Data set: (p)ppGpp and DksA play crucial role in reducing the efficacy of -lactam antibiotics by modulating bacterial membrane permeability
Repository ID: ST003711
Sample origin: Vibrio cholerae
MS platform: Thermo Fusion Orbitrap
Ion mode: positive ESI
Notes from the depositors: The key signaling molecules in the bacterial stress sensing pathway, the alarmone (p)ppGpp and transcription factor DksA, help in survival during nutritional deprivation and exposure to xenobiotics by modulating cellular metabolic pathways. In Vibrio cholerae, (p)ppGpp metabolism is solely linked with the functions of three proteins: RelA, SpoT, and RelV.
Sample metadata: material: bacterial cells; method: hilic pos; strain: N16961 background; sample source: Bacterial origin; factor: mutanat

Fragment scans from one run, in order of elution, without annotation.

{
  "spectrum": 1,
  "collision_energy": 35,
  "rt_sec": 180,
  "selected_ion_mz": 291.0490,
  "x": [50.9696, 51.9159, 57.0338, 121.0296, 155.9391, 175.0027, 186.8537, 249.2461],
  "I": [507, 543, 905, 603, 463, 999, 535, 487]
}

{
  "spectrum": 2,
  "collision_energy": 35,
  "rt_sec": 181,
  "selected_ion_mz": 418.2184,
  "x": [72.0811, 98.0968, 112.8961, 115.1233, 143.1184, 194.9863, 356.8310],
  "I": [360, 999, 491, 715, 785, 374, 397]
}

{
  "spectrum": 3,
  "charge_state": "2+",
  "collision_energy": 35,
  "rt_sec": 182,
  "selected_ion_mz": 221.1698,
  "x": [58.0655, 81.0703, 90.0554, 91.0587, 102.0920, 123.1174, 185.1010, 203.1115, 221.1707, 258.1705],
  "I": [999, 505, 655, 333, 788, 526, 215, 457, 539, 610]
}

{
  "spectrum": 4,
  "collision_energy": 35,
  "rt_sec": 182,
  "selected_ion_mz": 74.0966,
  "x": [63.7963, 74.0969],
  "I": [98, 999]
}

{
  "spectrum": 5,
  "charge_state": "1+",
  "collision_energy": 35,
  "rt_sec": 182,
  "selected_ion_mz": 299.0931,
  "x": [77.8899, 89.0036, 166.0730, 167.0761, 168.2008, 274.2899],
  "I": [653, 631, 798, 999, 741, 926]
}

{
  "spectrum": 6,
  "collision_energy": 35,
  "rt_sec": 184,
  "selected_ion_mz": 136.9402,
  "x": [55.0293, 94.0406, 110.0351, 119.0356],
  "I": [289, 533, 436, 999]
}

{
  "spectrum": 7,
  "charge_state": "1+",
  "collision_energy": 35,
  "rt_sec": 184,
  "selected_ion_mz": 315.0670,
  "x": [70.0654, 79.9073, 193.0905, 279.2931],
  "I": [999, 575, 465, 498]
}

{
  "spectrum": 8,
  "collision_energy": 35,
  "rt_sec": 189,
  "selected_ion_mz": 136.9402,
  "x": [53.0833, 55.0293, 77.0871, 81.0703, 82.0403, 110.0354, 119.0356],
  "I": [311, 334, 372, 440, 453, 999, 883]
}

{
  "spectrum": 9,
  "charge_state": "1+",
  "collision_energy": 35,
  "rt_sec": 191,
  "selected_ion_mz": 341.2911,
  "x": [64.8952, 112.8962, 114.8938, 149.9949, 150.0030, 162.0152, 230.2487, 236.0146, 268.2071],
  "I": [141, 230, 259, 204, 163, 152, 999, 137, 252]
}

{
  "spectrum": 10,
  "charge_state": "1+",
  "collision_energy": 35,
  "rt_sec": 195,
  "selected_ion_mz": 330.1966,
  "x": [87.9517, 95.9832, 149.9723, 149.9913, 150.0013, 318.7111],
  "I": [576, 639, 871, 999, 821, 670]
}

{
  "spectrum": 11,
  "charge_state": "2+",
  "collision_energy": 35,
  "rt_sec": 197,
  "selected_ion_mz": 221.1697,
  "x": [58.0655, 62.0605, 81.0703, 84.0813, 102.0918, 123.1174, 221.1707, 258.1709, 302.1980, 380.2811],
  "I": [848, 181, 436, 159, 999, 508, 478, 563, 175, 92]
}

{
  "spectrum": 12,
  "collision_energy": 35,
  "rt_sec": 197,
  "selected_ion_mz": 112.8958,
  "x": [54.9022, 69.0449, 95.0243],
  "I": [220, 374, 999]
}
